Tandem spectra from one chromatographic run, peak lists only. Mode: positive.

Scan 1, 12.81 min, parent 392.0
# m/z;intensità
148.9;100
278.6;76
166.7;55
260.3;25
259.3;4
162.9;4
112.3;3
279.7;3
149.7;3
180.5;2
166.0;2
258.1;2
167.5;2

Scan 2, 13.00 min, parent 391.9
# m/z;intensità
148.9;100
278.7;76
166.7;51
260.5;17
259.7;7
150.1;6
279.8;4
112.5;3
277.7;3
180.4;2
163.0;2

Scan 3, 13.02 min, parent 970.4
# m/z;intensità
736.1;100
942.3;75
716.3;41
538.4;31
784.5;25
902.2;25
772.0;24
608.4;23
380.9;22
927.2;22
539.2;18
580.1;17
729.3;17
735.0;16

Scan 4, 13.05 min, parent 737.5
# m/z;intensità
580.0;100
701.0;17
701.6;12
737.4;12
718.9;11
295.8;9
728.8;8
607.5;8
641.1;6
690.9;6
522.4;6
507.6;5
575.1;5
531.3;4

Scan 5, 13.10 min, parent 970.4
# m/z;intensità
942.4;100
736.0;74
716.2;69
735.2;44
899.3;38
773.1;24
785.2;20
580.0;20
902.3;19
609.0;17
670.0;17
608.1;17
739.3;15
616.9;14

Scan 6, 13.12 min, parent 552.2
# m/z;intensità
434.8;100
384.0;37
534.0;30
406.9;27
435.9;16
493.5;11
551.9;10
504.8;10
433.9;10
407.9;9
532.8;8
477.1;8
479.7;7
507.1;6

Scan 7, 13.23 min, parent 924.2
# m/z;intensità
879.2;100
519.0;96
609.5;83
916.6;81
425.8;58
915.8;53
550.7;46
878.2;41
368.2;41
882.5;40
731.2;38
905.4;31
784.4;30
906.2;30

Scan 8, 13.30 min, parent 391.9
# m/z;intensità
148.9;100
278.7;72
166.7;53
260.4;22
277.9;3
180.5;3
112.5;2
279.5;2
162.9;2
166.1;2
149.9;2
277.1;1

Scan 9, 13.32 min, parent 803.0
# m/z;intensità
665.8;100
784.7;79
627.0;79
785.8;66
753.7;55
687.4;53
788.8;47
430.5;42
542.2;39
790.5;37
630.1;34
759.1;33
769.9;33
694.7;27

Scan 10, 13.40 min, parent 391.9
# m/z;intensità
148.9;100
278.7;64
166.7;39
260.3;18
277.7;3
180.6;3
112.6;3
279.5;2
162.8;2
149.9;2
165.3;1

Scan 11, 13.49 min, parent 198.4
# m/z;intensità
179.7;100
152.5;100
181.8;95
169.9;79
180.8;74
183.1;73
179.0;67
166.5;60
169.1;50
86.2;39
121.0;34
111.0;19
188.7;19
113.7;18

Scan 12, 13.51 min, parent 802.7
# m/z;intensità
656.3;100
772.1;46
785.1;45
723.2;36
730.2;30
679.9;28
648.9;26
313.8;22
471.9;20
703.0;17
410.8;12
793.6;8
540.9;8
742.5;6

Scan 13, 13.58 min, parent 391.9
# m/z;intensità
148.9;100
278.7;57
166.6;43
260.4;20
278.1;10
162.8;4
112.6;4
279.8;4
180.6;3
150.0;2
277.3;2
259.5;2
167.7;1
258.4;1

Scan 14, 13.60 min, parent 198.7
# m/z;intensità
166.6;100
180.9;27
165.9;24
183.6;21
184.5;17
179.8;15
85.8;10
152.5;10
137.5;9
113.9;8
169.7;8
123.1;6
181.9;5
96.8;4

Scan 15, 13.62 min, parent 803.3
# m/z;intensità
784.9;100
412.7;68
690.6;56
421.8;56
677.2;56
471.1;48
400.6;43
460.8;42
703.9;41
780.2;38
771.2;38
787.8;36
717.1;35
658.1;26

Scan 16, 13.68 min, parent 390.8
# m/z;intensità
148.9;100
278.6;66
166.7;49
260.4;20
112.6;3
180.6;3
165.8;3
259.4;2
277.9;2
163.0;2
277.3;1
111.6;1

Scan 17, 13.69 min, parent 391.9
# m/z;intensità
148.9;100
278.7;75
166.7;53
260.4;23
278.1;6
163.0;4
112.3;4
279.8;4
149.9;3
180.6;3
259.4;2
165.9;1
167.8;1
346.1;1

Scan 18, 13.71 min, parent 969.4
# m/z;intensità
735.2;100
941.2;42
901.3;38
715.2;31
772.2;18
608.2;16
602.1;15
951.5;14
495.1;13
580.2;12
784.2;10
538.2;10
550.1;10
489.0;9

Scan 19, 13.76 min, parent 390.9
# m/z;intensità
148.9;100
278.6;65
166.7;45
260.4;13
112.5;7
163.0;2
259.2;1
111.3;1

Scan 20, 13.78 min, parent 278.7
# m/z;intensità
148.9;100
204.6;68
166.7;65
278.7;38
232.5;35
260.8;28
260.0;25
261.7;21
264.8;21
134.1;15
164.8;13
188.6;11
207.0;9
250.7;9

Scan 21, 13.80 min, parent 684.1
# m/z;intensità
372.6;100
424.1;56
231.8;53
627.3;48
623.8;47
642.1;46
574.1;39
428.5;29
358.1;27
458.5;22
684.3;21
612.2;12
425.0;5

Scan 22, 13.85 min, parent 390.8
# m/z;intensità
148.9;100
278.6;72
166.7;48
260.4;15
163.0;4
112.6;3
258.3;1

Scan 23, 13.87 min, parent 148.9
# m/z;intensità
116.5;100
134.5;23
129.7;16
148.8;10
131.0;9
84.8;8
104.8;7
120.5;4
101.7;4
146.6;4
132.0;4
117.6;3
110.5;3

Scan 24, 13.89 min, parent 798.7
# m/z;intensità
775.7;100
780.4;38
724.1;30
693.1;27
657.0;26
581.9;25
752.7;23
583.8;19
623.8;17
753.6;17
671.8;17
726.5;17
728.2;13
389.5;12

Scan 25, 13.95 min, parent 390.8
# m/z;intensità
148.9;100
278.7;67
166.7;51
260.3;13
112.6;4
162.9;3
259.6;2
277.5;2
111.6;1
180.7;1

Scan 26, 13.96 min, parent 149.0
# m/z;intensità
116.6;100
134.6;38
148.8;20
104.5;14
92.4;6
58.6;6
118.6;5
130.0;4
93.7;3

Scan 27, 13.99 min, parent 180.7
# m/z;intensità
148.6;100
162.7;67
152.7;53
122.8;40
180.8;28
106.8;26
120.8;25
166.7;21
104.5;17
150.4;16
145.1;10
137.3;10
159.1;7
163.6;6

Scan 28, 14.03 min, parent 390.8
# m/z;intensità
148.9;100
278.6;69
166.7;38
260.6;11
260.0;6
166.1;4
180.7;4
112.7;3
162.9;2

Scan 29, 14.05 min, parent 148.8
# m/z;intensità
116.6;100
134.4;81
148.5;62
129.9;21
120.6;18
86.7;16
72.9;13
128.5;9
133.5;8
102.8;8
58.5;7
104.9;5
115.4;5
130.7;4

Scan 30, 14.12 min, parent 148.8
# m/z;intensità
116.6;100
148.7;27
134.4;24
104.9;13
115.7;8
85.0;8
130.7;6
137.6;5
102.7;5
133.3;4
120.5;3
101.8;2
87.0;2
55.4;2

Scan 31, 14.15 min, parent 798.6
# m/z;intensità
656.9;100
769.8;71
671.1;68
636.5;57
692.6;50
715.6;45
686.1;42
743.9;37
781.5;37
765.9;32
770.9;27
723.7;25
670.2;19
671.7;15

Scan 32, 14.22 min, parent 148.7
# m/z;intensità
116.6;100
134.3;55
148.6;13
129.9;13
115.8;9
138.5;6
104.8;6
104.2;5
101.8;4
132.4;3
130.6;2

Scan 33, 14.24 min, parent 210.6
# m/z;intensità
148.8;100
166.8;66
182.8;38
192.7;15
164.7;13
192.1;9
194.0;9
147.2;7
154.8;6
211.0;6
180.8;6
140.7;6
80.8;6
179.8;5

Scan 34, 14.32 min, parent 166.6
# m/z;intensità
152.5;100
134.7;59
138.8;20
166.6;16
148.5;16
119.9;9
120.7;4
133.8;3
142.7;3
153.1;2
107.0;2
110.5;1
89.7;1

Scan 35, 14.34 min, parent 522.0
# m/z;intensità
512.9;100
503.8;93
395.7;64
409.3;54
456.8;51
409.9;49
395.1;48
514.0;44
502.8;38
375.9;33
365.5;27
412.4;25
393.7;24
385.7;22

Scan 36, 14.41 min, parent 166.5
# m/z;intensità
152.5;100
134.6;40
120.0;18
166.7;16
138.8;9
148.7;6
151.3;5
149.8;4
130.5;2
124.5;2
148.0;2
80.8;1
120.8;1

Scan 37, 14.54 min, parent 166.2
# m/z;intensità
152.5;100
134.6;42
120.0;21
148.7;20
104.8;16
166.1;15
151.9;15
138.7;10
151.3;10
137.8;6
133.7;5
74.9;3
140.5;2
149.8;1

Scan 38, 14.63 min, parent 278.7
# m/z;intensità
204.5;100
166.6;76
148.8;33
264.7;22
278.6;21
162.8;18
271.6;14
276.4;13
246.4;10
152.8;10
210.6;10
260.9;9
142.7;8
243.9;8

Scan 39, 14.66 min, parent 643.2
# m/z;intensità
495.8;100
643.3;42
560.0;25
396.8;24
572.6;20
382.7;16
364.9;13
613.3;13
434.6;10
527.9;9
526.4;9
478.2;8
283.5;8
607.4;6

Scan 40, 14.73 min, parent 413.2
# m/z;intensità
413.0;100
300.9;13
395.6;3
301.9;2
406.3;1
372.9;1
366.8;1
394.6;1
331.9;1
308.3;1
312.9;1
398.1;1
398.9;1
368.4;1

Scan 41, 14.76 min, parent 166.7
# m/z;intensità
152.5;100
134.6;44
166.6;26
148.8;18
119.8;11
151.7;7
106.7;7
133.7;6
139.0;4
137.9;4
147.8;3
74.8;2
104.8;2
153.7;2

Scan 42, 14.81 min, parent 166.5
# m/z;intensità
152.6;100
134.6;44
166.5;33
119.9;20
148.6;16
151.6;11
120.8;6
122.4;3
138.9;2
149.9;2
67.6;2
106.5;2
73.8;2
133.7;2

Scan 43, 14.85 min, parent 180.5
# m/z;intensità
162.8;100
152.6;43
122.6;38
165.8;26
180.9;21
134.7;13
161.6;8
120.6;7
154.6;7
139.3;6
149.3;5
133.6;4
115.8;4
105.0;4

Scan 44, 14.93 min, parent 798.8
# m/z;intensità
671.4;100
795.7;57
418.7;48
409.2;47
770.2;43
754.2;40
762.3;39
759.8;30
776.8;30
658.3;29
575.3;24
708.0;23
657.1;23
721.1;19

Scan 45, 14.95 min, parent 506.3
# m/z;intensità
477.9;100
464.3;52
332.5;30
419.2;26
319.7;25
506.2;25
394.8;23
442.6;21
282.8;21
431.5;19
394.0;19
482.7;18
397.3;18
487.6;11

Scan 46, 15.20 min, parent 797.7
# m/z;intensità
639.2;100
656.3;98
657.2;96
791.5;93
641.4;87
741.1;73
734.9;52
724.2;45
679.3;41
652.8;40
752.0;26
360.6;26
665.2;25
684.0;23

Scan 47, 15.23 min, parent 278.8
# m/z;intensità
204.6;100
148.8;60
166.6;35
250.7;33
267.4;16
249.8;11
165.5;11
242.7;10
221.0;9
201.5;9
99.5;8
260.8;8
231.1;7
222.7;7

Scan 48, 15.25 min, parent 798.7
# m/z;intensità
671.7;100
754.2;72
658.2;59
465.0;41
235.2;35
410.8;32
628.2;29
733.8;27
765.3;26
454.1;26
767.6;23
683.0;22
789.3;20
655.8;20

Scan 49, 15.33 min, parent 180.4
# m/z;intensità
162.7;100
166.5;41
104.8;22
110.8;20
165.5;20
134.7;19
152.2;18
180.7;7
138.7;7
85.6;7
163.8;7
177.7;6
148.6;5
147.9;3

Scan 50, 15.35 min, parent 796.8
# m/z;intensità
654.7;100
782.1;96
669.4;84
656.4;78
741.0;70
632.6;50
767.4;44
611.4;43
668.5;39
550.9;37
672.9;32
612.5;29
657.2;26
724.6;24

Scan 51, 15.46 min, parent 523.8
# m/z;intensità
523.9;100
500.4;84
466.9;64
494.8;64
427.1;53
323.8;41
499.0;36
485.5;32
506.8;27
480.7;24
409.2;23
479.1;20
148.3;19
456.0;19

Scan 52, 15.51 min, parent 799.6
# m/z;intensità
671.3;100
580.6;73
721.2;72
714.1;54
672.8;54
657.2;54
597.8;51
641.9;48
670.1;46
776.8;46
735.6;42
608.6;39
781.2;39
702.0;39

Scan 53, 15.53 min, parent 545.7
# m/z;intensità
531.2;100
481.1;35
529.1;33
489.4;32
458.9;31
412.8;30
351.4;29
477.6;27
500.0;27
438.8;25
410.6;22
484.2;20
526.8;17
528.4;16

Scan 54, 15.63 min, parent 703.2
# m/z;intensità
670.6;100
583.7;79
613.1;68
621.7;65
685.4;62
576.8;53
590.6;49
555.9;40
703.4;39
589.8;34
229.9;30
489.2;27
573.0;22
658.7;19

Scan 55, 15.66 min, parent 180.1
# m/z;intensità
162.8;100
153.0;65
161.0;28
162.2;23
147.4;21
120.7;15
98.8;8
165.8;8
134.1;7

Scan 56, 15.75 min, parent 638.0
# m/z;intensità
497.0;100
427.1;87
523.8;83
506.8;80
524.8;70
358.5;56
582.2;56
512.9;55
580.9;42
638.1;37
601.1;29
510.7;23
522.7;19

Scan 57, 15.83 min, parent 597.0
# m/z;intensità
581.2;100
502.8;98
377.3;94
597.1;46
355.1;32
542.0;13
341.8;8
411.9;7

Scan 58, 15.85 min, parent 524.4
# m/z;intensità
524.1;100
470.0;37
488.6;34
325.8;18
515.8;17
506.1;15
420.2;15
468.9;14
496.3;12
414.7;12
282.4;11
479.7;10
264.5;8
464.1;8

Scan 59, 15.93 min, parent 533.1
# m/z;intensità
524.5;100
224.2;58
514.4;42
430.2;39
387.9;38
532.9;37
406.6;33
491.5;33
308.7;33
219.9;32
428.4;32
486.9;30
221.0;25
243.3;23

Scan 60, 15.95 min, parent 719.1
# m/z;intensità
644.2;100
557.2;66
700.0;46
686.9;38
644.9;33
639.9;31
719.0;25
580.8;24
459.5;19
529.7;16
577.2;12
616.0;11
653.3;11
423.9;9

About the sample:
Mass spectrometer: LCQ Advantage
Sample: run type: medium control; treatment: taurolithocholic acid (TLCA)
Title: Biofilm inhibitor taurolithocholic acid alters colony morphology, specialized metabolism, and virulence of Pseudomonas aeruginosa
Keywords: Bile acids, biofilms, taurolithocholic acid
MassIVE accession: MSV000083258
